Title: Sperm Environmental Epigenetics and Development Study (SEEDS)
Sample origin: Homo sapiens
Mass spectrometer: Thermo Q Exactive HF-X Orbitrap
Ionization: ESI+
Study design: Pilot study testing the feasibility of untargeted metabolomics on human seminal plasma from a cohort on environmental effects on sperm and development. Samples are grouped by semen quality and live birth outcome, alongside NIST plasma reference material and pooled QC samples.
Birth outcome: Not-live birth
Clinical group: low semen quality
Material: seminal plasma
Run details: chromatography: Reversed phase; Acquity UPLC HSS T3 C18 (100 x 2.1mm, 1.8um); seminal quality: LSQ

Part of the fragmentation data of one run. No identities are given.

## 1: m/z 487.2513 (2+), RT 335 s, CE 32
{"peaks": [[761.379,12],[760.384,53],[661.318,19],[532.276,19],[214.119,30],[186.124,100],[169.097,14],[141.102,14],[88.039,11],[72.081,40]]}

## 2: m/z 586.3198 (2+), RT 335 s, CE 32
{"peaks": [[586.318,100],[583.304,10],[490.265,10],[240.135,8],[234.107,10],[186.125,11],[147.077,11],[129.102,65],[110.072,21],[84.081,22]]}

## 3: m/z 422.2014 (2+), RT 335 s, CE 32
{"peaks": [[614.321,17],[229.156,25],[186.123,29],[185.056,18],[110.072,100],[88.039,23],[87.055,32],[84.081,18],[72.081,21],[70.065,73]]}

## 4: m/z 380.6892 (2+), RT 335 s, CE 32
{"peaks": [[249.099,76],[221.103,65],[209.140,14],[201.123,18],[176.082,25],[130.067,15],[110.071,100],[86.097,24],[84.081,15],[72.081,45]]}

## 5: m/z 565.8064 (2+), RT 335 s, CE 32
{"peaks": [[589.333,14],[544.313,40],[543.811,81],[522.298,27],[521.798,65],[234.108,16],[186.124,23],[147.076,17],[129.102,100],[84.081,32]]}

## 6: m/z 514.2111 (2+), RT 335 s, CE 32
{"peaks": [[651.819,9],[507.582,10],[470.890,11],[237.133,8],[210.144,8],[209.140,18],[111.075,18],[110.071,100],[86.097,11],[72.081,8]]}

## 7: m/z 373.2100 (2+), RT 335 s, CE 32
{"peaks": [[608.353,12],[373.210,100],[364.705,6],[364.205,18],[308.688,8],[299.684,11],[285.686,15],[263.175,7],[254.169,6],[110.071,79]]}

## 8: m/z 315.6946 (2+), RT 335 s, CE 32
{"peaks": [[306.689,59],[240.134,38],[197.128,63],[196.145,42],[129.102,100],[129.068,24],[102.055,21],[86.096,98],[84.081,43],[84.044,32]]}

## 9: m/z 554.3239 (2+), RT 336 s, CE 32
{"peaks": [[794.469,24],[545.817,13],[169.061,15],[136.075,41],[130.049,13],[129.102,63],[110.072,100],[86.097,20],[84.081,41],[84.044,39]]}

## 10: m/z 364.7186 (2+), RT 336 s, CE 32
{"peaks": [[211.180,53],[202.107,48],[130.050,24],[129.103,100],[110.072,78],[98.096,48],[86.096,30],[84.081,73],[84.045,100],[70.065,31]]}

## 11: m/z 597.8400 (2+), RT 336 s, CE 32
{"peaks": [[274.092,53],[201.124,70],[186.077,38],[144.066,35],[138.055,39],[126.055,46],[121.029,33],[110.072,61],[86.097,67],[84.045,100]]}

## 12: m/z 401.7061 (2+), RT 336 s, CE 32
{"peaks": [[608.354,19],[392.712,11],[379.711,20],[373.209,14],[129.102,12],[122.071,13],[110.071,100],[86.097,25],[84.081,19],[84.045,15]]}

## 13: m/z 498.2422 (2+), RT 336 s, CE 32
{"peaks": [[498.242,33],[185.165,37],[130.050,24],[129.102,31],[110.071,47],[102.055,30],[86.096,93],[84.081,23],[84.045,52],[72.081,100]]}

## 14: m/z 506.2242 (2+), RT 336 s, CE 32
{"peaks": [[347.167,28],[214.156,22],[136.076,27],[129.102,35],[110.071,100],[86.097,42],[84.081,26],[84.044,41],[72.081,26],[70.065,49]]}

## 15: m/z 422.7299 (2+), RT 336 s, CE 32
{"peaks": [[631.341,50],[532.273,19],[403.230,25],[214.119,27],[186.124,100],[169.098,19],[141.102,21],[127.087,16],[88.039,14],[72.081,52]]}

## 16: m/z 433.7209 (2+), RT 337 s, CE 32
{"peaks": [[844.455,4],[715.411,3],[433.721,100],[425.208,2],[403.230,3],[369.700,5],[369.199,19],[214.118,6],[186.124,12],[72.081,6]]}

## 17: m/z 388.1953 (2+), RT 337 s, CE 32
{"peaks": [[490.288,24],[358.136,18],[260.197,23],[175.071,33],[132.102,21],[129.102,100],[129.068,19],[86.097,58],[84.081,43],[84.045,18]]}

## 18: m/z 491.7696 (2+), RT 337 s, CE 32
{"peaks": [[491.769,76],[319.197,11],[266.161,16],[229.119,18],[201.124,100],[129.102,21],[110.071,63],[88.039,11],[87.055,11],[86.097,32]]}

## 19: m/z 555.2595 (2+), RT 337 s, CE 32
{"peaks": [[760.383,8],[555.258,26],[496.716,8],[361.207,11],[240.134,9],[221.092,22],[136.076,100],[129.102,22],[84.081,10],[84.044,9]]}

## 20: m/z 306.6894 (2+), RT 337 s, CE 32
{"peaks": [[353.183,16],[306.689,71],[298.178,16],[224.139,34],[196.145,100],[132.102,20],[129.102,39],[86.097,91],[84.081,39],[83.061,22]]}

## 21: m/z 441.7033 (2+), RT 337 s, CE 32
{"peaks": [[441.703,100],[377.683,19],[377.182,67],[368.674,19],[368.177,43],[347.664,28],[347.166,75],[338.653,19],[186.124,14],[72.081,16]]}

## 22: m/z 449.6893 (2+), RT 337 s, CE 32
{"peaks": [[449.690,100],[441.180,15],[440.684,17],[405.658,22],[398.190,16],[397.683,42],[385.167,32],[376.164,25],[186.124,27],[72.081,44]]}

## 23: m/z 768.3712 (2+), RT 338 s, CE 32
{"peaks": [[1299.569,7],[842.429,5],[768.375,100],[759.868,4],[759.379,7],[704.333,5],[237.134,12],[209.139,21],[164.120,9],[110.072,38]]}

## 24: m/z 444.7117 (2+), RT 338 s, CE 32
{"peaks": [[677.356,10],[444.711,100],[436.206,11],[435.695,10],[434.711,15],[380.190,35],[371.186,12],[110.072,16],[87.055,12],[72.081,10]]}

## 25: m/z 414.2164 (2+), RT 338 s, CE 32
{"peaks": [[532.272,32],[514.262,21],[414.221,26],[403.230,33],[371.202,19],[370.700,63],[187.108,44],[168.113,27],[88.039,62],[72.081,100]]}

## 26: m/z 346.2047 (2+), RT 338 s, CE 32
{"peaks": [[545.299,15],[337.693,30],[337.199,21],[328.687,35],[319.681,11],[213.097,11],[156.077,23],[110.071,13],[85.029,30],[84.081,100]]}

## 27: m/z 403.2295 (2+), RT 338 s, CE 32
{"peaks": [[403.230,100],[287.134,8],[274.187,21],[256.177,6],[239.150,12],[175.119,7],[115.086,3],[84.081,2],[72.081,9],[70.065,3]]}

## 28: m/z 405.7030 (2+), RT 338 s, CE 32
{"peaks": [[532.273,37],[405.704,100],[403.230,29],[341.184,25],[279.134,61],[261.123,17],[251.139,27],[152.071,17],[110.072,20],[72.081,35]]}

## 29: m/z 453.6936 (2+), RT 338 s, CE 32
{"peaks": [[453.691,44],[436.183,41],[435.683,100],[426.677,61],[371.160,27],[186.124,45],[110.072,56],[87.056,65],[84.045,22],[72.081,69]]}

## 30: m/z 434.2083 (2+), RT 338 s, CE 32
{"peaks": [[537.246,27],[536.745,54],[421.720,14],[369.700,23],[201.124,100],[186.124,12],[156.102,15],[110.072,51],[88.040,12],[86.097,32]]}

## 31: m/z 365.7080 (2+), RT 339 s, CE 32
{"peaks": [[532.274,35],[501.201,11],[403.229,20],[335.170,13],[233.129,15],[199.144,15],[171.149,53],[110.072,18],[72.081,100],[70.065,33]]}

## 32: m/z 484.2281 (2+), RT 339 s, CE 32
{"peaks": [[462.734,30],[462.233,100],[227.140,20],[156.077,36],[129.103,20],[120.081,36],[112.087,18],[110.072,65],[72.081,32],[70.065,21]]}

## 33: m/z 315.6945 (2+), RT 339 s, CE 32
{"peaks": [[306.688,65],[301.060,35],[197.128,44],[196.145,34],[173.129,31],[129.102,82],[116.071,59],[86.096,100],[84.081,43],[72.081,65]]}

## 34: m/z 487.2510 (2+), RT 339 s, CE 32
{"peaks": [[761.386,14],[760.384,51],[661.319,21],[532.273,22],[214.119,34],[186.124,100],[169.097,17],[141.102,18],[127.087,12],[72.081,44]]}

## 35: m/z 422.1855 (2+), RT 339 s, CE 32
{"peaks": [[631.342,54],[532.273,18],[403.231,22],[214.118,25],[186.124,100],[169.096,16],[141.103,17],[127.087,13],[88.040,13],[72.081,41]]}

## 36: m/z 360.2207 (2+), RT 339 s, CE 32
{"peaks": [[582.374,12],[435.322,8],[360.220,100],[351.216,17],[309.697,9],[300.692,17],[286.694,20],[264.184,9],[255.178,9],[110.071,89]]}

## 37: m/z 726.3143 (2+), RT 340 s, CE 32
{"peaks": [[1032.433,5],[726.316,100],[674.301,5],[673.792,8],[633.278,4],[606.280,5],[256.144,6],[187.072,5],[129.102,24],[110.071,26]]}

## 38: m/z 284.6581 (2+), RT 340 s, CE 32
{"peaks": [[456.225,4],[455.224,24],[287.006,5],[269.160,7],[188.068,100],[156.077,58],[138.053,20],[110.071,36],[91.054,6],[86.096,77]]}

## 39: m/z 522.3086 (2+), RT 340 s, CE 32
{"peaks": [[513.796,43],[513.301,33],[256.177,35],[239.150,50],[129.102,100],[110.072,56],[101.071,40],[86.096,59],[84.081,61],[84.044,67]]}

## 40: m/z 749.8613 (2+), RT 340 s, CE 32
{"peaks": [[749.860,100],[728.351,40],[727.867,90],[221.105,13],[218.114,11],[147.077,40],[138.056,12],[130.050,21],[129.102,16],[110.071,36]]}

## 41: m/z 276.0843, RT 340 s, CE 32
{"peaks": [[276.087,100],[230.141,28],[158.058,17],[84.081,28],[70.065,20]]}

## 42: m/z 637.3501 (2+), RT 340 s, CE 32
{"peaks": [[631.953,7],[628.823,7],[622.617,8],[579.830,13],[237.134,9],[209.139,15],[164.118,7],[129.102,12],[110.072,100],[101.071,7]]}

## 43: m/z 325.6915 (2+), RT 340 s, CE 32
{"peaks": [[524.279,19],[338.183,19],[316.687,14],[251.149,14],[187.108,55],[110.071,100],[86.096,12],[84.081,16],[84.044,56],[70.065,42]]}

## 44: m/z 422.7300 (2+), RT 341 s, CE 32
{"peaks": [[632.340,15],[631.347,53],[532.269,21],[403.227,24],[214.119,23],[201.122,15],[186.124,100],[169.097,22],[127.087,15],[72.081,82]]}

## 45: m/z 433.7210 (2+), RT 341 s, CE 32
{"peaks": [[536.747,39],[433.721,68],[416.179,41],[304.161,38],[241.129,50],[201.124,100],[112.087,38],[110.071,73],[86.097,52],[70.065,72]]}

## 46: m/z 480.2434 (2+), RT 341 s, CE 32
{"peaks": [[746.369,26],[647.299,14],[532.273,33],[214.118,31],[186.124,100],[169.097,19],[141.102,19],[127.087,14],[88.039,12],[72.081,46]]}

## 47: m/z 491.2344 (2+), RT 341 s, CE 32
{"peaks": [[532.273,7],[491.234,100],[482.722,4],[450.197,5],[427.215,4],[426.713,11],[239.150,3],[214.118,4],[186.124,12],[72.081,7]]}

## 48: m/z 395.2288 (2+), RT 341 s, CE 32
{"peaks": [[560.330,9],[395.230,100],[387.218,8],[386.717,25],[386.224,22],[372.226,11],[343.201,9],[213.099,8],[156.077,46],[110.071,96]]}

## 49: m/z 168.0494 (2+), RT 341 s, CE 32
{"peaks": [[126.055,34],[108.959,100],[106.944,72],[104.963,53],[102.948,97],[91.054,64],[90.948,93],[89.940,40],[72.937,41],[71.930,41]]}

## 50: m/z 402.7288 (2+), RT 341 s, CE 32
{"peaks": [[610.370,31],[402.729,100],[393.724,20],[385.210,22],[374.218,29],[195.088,35],[178.061,23],[167.093,28],[122.071,22],[110.071,58]]}

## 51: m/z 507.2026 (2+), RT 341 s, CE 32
{"peaks": [[507.202,88],[455.697,36],[455.197,73],[433.677,45],[433.203,41],[369.156,41],[214.119,40],[186.124,100],[141.102,25],[72.081,88]]}

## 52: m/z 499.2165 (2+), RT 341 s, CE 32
{"peaks": [[499.217,100],[490.707,14],[490.212,12],[434.696,22],[361.668,13],[361.169,39],[340.658,13],[340.158,46],[331.645,13],[186.124,14]]}

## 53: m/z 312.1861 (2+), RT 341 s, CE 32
{"peaks": [[518.329,17],[312.186,14],[303.683,36],[303.181,100],[299.059,19],[294.175,37],[271.174,16],[157.152,18],[84.081,14],[60.045,45]]}

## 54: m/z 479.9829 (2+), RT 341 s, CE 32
{"peaks": [[746.369,26],[647.300,12],[532.273,26],[214.118,31],[186.124,100],[169.097,19],[141.102,18],[127.087,14],[88.039,13],[72.081,49]]}

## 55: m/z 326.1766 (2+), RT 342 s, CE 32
{"peaks": [[524.284,10],[338.180,12],[251.149,10],[187.108,49],[183.152,12],[152.072,12],[110.071,100],[84.044,54],[72.081,18],[70.065,47]]}

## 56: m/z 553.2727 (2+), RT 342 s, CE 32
{"peaks": [[760.385,68],[545.268,37],[526.259,67],[488.241,75],[268.141,40],[110.071,100],[101.071,52],[96.045,32],[86.096,75],[84.044,77]]}

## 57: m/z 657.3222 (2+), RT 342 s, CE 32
{"peaks": [[1110.555,42],[804.415,81],[799.069,42],[798.735,68],[798.397,45],[761.721,50],[555.782,40],[185.165,94],[126.055,85],[110.071,100]]}

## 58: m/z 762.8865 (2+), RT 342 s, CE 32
{"peaks": [[1197.546,29],[762.893,100],[747.986,24],[747.666,28],[747.327,22],[599.778,26],[599.281,62],[310.215,17],[197.129,18],[110.072,69]]}

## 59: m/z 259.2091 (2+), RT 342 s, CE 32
{"peaks": [[251.197,11],[250.697,39],[241.081,51],[148.060,32],[130.050,58],[112.113,19],[86.032,18],[85.029,41],[84.081,15],[84.044,100]]}

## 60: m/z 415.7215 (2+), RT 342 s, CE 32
{"peaks": [[617.326,27],[403.230,49],[274.187,19],[214.119,25],[186.124,100],[169.097,22],[141.102,20],[127.087,16],[88.039,15],[72.081,59]]}

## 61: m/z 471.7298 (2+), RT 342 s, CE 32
{"peaks": [[647.297,20],[532.273,33],[471.733,24],[428.213,55],[187.107,61],[186.124,32],[169.097,21],[168.113,20],[88.039,42],[72.081,100]]}

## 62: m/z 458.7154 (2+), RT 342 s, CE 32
{"peaks": [[691.359,17],[614.306,17],[449.228,18],[202.125,24],[201.124,53],[141.101,18],[110.072,100],[88.039,22],[86.096,36],[72.081,26]]}

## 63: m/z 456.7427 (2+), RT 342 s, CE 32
{"peaks": [[684.368,13],[456.743,42],[266.161,12],[248.158,10],[229.118,17],[201.123,100],[129.102,14],[110.071,58],[86.096,36],[84.044,9]]}

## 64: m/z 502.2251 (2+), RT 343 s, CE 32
{"peaks": [[502.224,100],[493.709,12],[493.208,17],[484.693,15],[484.192,32],[437.703,14],[186.124,12],[126.055,16],[87.055,14],[72.081,13]]}

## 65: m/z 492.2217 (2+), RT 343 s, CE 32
{"peaks": [[533.278,41],[532.273,41],[483.723,28],[483.221,64],[450.198,29],[427.712,30],[427.213,100],[214.119,37],[186.124,99],[72.081,69]]}

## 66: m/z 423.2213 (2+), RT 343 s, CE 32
{"peaks": [[648.300,8],[647.299,36],[631.340,7],[532.273,25],[199.144,17],[187.106,10],[186.124,16],[171.149,61],[72.081,100],[70.065,8]]}

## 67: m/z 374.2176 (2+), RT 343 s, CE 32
{"peaks": [[647.301,9],[610.371,11],[532.272,12],[374.218,100],[365.213,18],[300.690,12],[286.694,14],[187.108,12],[110.071,87],[72.081,65]]}

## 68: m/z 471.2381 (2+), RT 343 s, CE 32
{"peaks": [[728.359,23],[647.298,24],[532.274,34],[471.239,31],[428.213,59],[187.107,56],[186.124,40],[168.113,29],[88.039,37],[72.081,100]]}

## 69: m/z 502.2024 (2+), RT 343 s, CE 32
{"peaks": [[484.190,24],[185.165,38],[129.102,18],[110.072,33],[102.055,24],[101.071,16],[86.096,72],[84.081,17],[84.044,48],[72.081,100]]}

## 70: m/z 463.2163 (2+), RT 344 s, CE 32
{"peaks": [[647.300,19],[532.275,16],[463.215,100],[279.134,21],[251.139,23],[197.093,9],[152.071,12],[84.045,9],[72.081,28],[70.065,8]]}

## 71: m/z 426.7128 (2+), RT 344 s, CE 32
{"peaks": [[450.197,6],[426.713,100],[418.202,3],[403.230,11],[362.693,5],[362.191,18],[274.188,9],[214.118,4],[186.124,11],[72.081,7]]}

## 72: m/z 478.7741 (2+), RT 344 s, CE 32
{"peaks": [[478.774,100],[275.170,13],[240.134,6],[204.134,16],[186.124,6],[147.113,10],[130.086,11],[129.102,50],[102.055,6],[84.081,32]]}

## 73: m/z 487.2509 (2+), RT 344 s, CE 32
{"peaks": [[761.384,14],[760.385,51],[661.317,23],[532.273,19],[214.118,33],[186.124,100],[169.097,17],[141.102,17],[127.086,13],[72.081,39]]}

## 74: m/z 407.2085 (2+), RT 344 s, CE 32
{"peaks": [[518.258,28],[403.230,45],[398.696,20],[363.693,39],[274.187,18],[187.108,43],[169.097,16],[168.113,18],[88.039,57],[72.081,100]]}

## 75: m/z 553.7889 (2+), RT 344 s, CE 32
{"peaks": [[553.785,83],[488.243,40],[201.124,39],[197.129,25],[129.102,32],[110.071,100],[101.071,31],[86.096,71],[84.081,27],[84.044,71]]}

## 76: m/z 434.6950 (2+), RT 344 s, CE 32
{"peaks": [[434.695,100],[370.674,18],[370.174,64],[361.666,17],[361.169,34],[340.655,17],[340.158,47],[331.644,12],[142.048,13],[70.065,25]]}

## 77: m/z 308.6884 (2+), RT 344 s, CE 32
{"peaks": [[480.314,6],[479.312,24],[434.292,12],[308.689,100],[300.185,7],[299.684,21],[156.077,7],[110.071,91],[83.060,5],[72.081,6]]}

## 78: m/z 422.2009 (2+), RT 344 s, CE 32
{"peaks": [[631.339,15],[615.250,24],[598.220,8],[229.156,31],[186.124,28],[185.055,9],[87.055,10],[72.081,17],[70.065,100],[70.029,22]]}

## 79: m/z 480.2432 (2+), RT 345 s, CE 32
{"peaks": [[746.363,40],[647.292,21],[532.274,47],[214.118,32],[186.124,100],[169.097,18],[141.103,16],[127.086,12],[88.039,12],[72.081,38]]}

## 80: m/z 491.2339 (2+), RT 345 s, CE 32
{"peaks": [[532.269,5],[491.234,100],[482.725,4],[450.197,3],[427.216,4],[426.708,11],[239.151,3],[214.117,3],[186.123,10],[72.081,8]]}

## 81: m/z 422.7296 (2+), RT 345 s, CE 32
{"peaks": [[631.339,28],[615.250,19],[532.271,17],[229.157,34],[214.119,17],[186.124,65],[88.039,15],[72.081,51],[70.065,100],[70.029,22]]}

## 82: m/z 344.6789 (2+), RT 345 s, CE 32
{"peaks": [[371.229,18],[304.157,18],[240.134,30],[237.087,18],[154.050,45],[132.102,25],[129.102,100],[86.096,81],[84.081,41],[84.045,30]]}

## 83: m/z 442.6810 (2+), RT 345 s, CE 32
{"peaks": [[442.682,100],[391.176,30],[390.675,78],[378.161,32],[369.155,34],[304.161,29],[186.124,45],[110.072,26],[72.081,77],[70.065,25]]}

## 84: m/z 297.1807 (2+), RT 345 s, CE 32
{"peaks": [[300.063,7],[299.062,100],[288.676,7],[288.175,25],[283.030,17],[281.051,21],[279.665,8],[279.170,6],[265.019,6],[234.664,10]]}

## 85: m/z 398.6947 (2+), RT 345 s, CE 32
{"peaks": [[403.230,20],[398.696,100],[334.173,24],[251.139,24],[164.082,17],[147.076,18],[130.050,17],[110.071,15],[84.045,24],[72.081,26]]}

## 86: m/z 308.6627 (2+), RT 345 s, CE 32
{"peaks": [[480.317,7],[479.312,27],[461.298,5],[434.291,15],[433.306,6],[300.187,7],[299.683,25],[156.077,7],[110.071,100],[83.061,6]]}

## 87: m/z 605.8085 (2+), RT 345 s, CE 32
{"peaks": [[605.812,100],[597.795,7],[597.301,16],[596.811,10],[596.311,8],[460.281,7],[129.102,16],[110.071,14],[84.081,15],[84.045,12]]}

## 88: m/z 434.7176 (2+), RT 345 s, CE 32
{"peaks": [[426.192,19],[370.675,23],[370.175,78],[361.168,39],[340.657,19],[340.158,62],[229.155,31],[201.123,20],[110.071,31],[70.065,100]]}

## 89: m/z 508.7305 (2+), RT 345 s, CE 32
{"peaks": [[229.081,38],[185.092,65],[129.102,68],[110.072,48],[102.055,36],[101.071,31],[86.096,50],[84.081,38],[84.045,73],[72.081,100]]}

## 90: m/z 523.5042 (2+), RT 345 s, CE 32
{"peaks": [[584.602,28],[239.150,23],[209.129,48],[199.144,28],[129.102,58],[110.072,83],[101.071,42],[86.097,100],[84.081,48],[84.045,68]]}

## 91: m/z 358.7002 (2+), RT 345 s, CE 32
{"peaks": [[518.258,35],[403.230,30],[199.144,16],[197.164,16],[171.149,47],[129.103,16],[116.071,35],[110.071,23],[98.097,23],[72.081,100]]}

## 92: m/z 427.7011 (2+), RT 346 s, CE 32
{"peaks": [[362.695,36],[214.119,27],[186.124,45],[110.072,60],[88.040,12],[86.096,35],[84.081,14],[84.045,29],[72.081,100],[70.065,17]]}

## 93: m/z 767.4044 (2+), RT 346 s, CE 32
{"peaks": [[761.716,15],[761.382,46],[761.049,100],[760.717,75],[755.044,11],[259.093,10],[184.108,11],[140.071,16],[129.102,12],[110.071,24]]}

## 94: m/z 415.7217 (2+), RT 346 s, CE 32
{"peaks": [[617.328,30],[518.260,18],[403.230,47],[214.119,20],[186.124,100],[169.097,15],[141.102,21],[127.087,11],[88.039,11],[72.081,54]]}

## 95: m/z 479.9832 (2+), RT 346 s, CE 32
{"peaks": [[746.368,36],[647.301,21],[532.273,43],[214.119,30],[186.124,100],[169.097,17],[141.102,17],[127.087,13],[88.040,12],[72.081,45]]}

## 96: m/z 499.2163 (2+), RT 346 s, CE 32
{"peaks": [[185.165,31],[147.076,16],[130.050,17],[129.102,20],[110.072,45],[102.055,20],[86.096,67],[84.081,20],[84.044,43],[72.081,100]]}

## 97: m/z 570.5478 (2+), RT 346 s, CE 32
{"peaks": [[570.544,82],[566.292,35],[201.124,44],[130.050,33],[129.102,46],[110.071,100],[102.055,38],[86.096,72],[84.081,38],[84.044,93]]}

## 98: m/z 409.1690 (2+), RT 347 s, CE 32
{"peaks": [[365.180,100],[294.142,52],[277.118,7],[276.134,6],[187.144,11],[110.071,10],[86.097,25],[84.081,6],[72.081,5],[70.065,7]]}

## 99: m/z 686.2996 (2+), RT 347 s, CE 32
{"peaks": [[291.131,23],[204.097,49],[187.070,28],[159.092,32],[156.077,50],[147.077,57],[130.070,30],[130.046,33],[129.103,33],[110.072,100]]}

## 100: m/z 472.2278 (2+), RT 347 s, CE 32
{"peaks": [[472.226,100],[450.237,69],[393.693,39],[129.103,40],[110.072,75],[86.097,42],[84.080,32],[84.044,50],[72.081,51],[70.065,50]]}
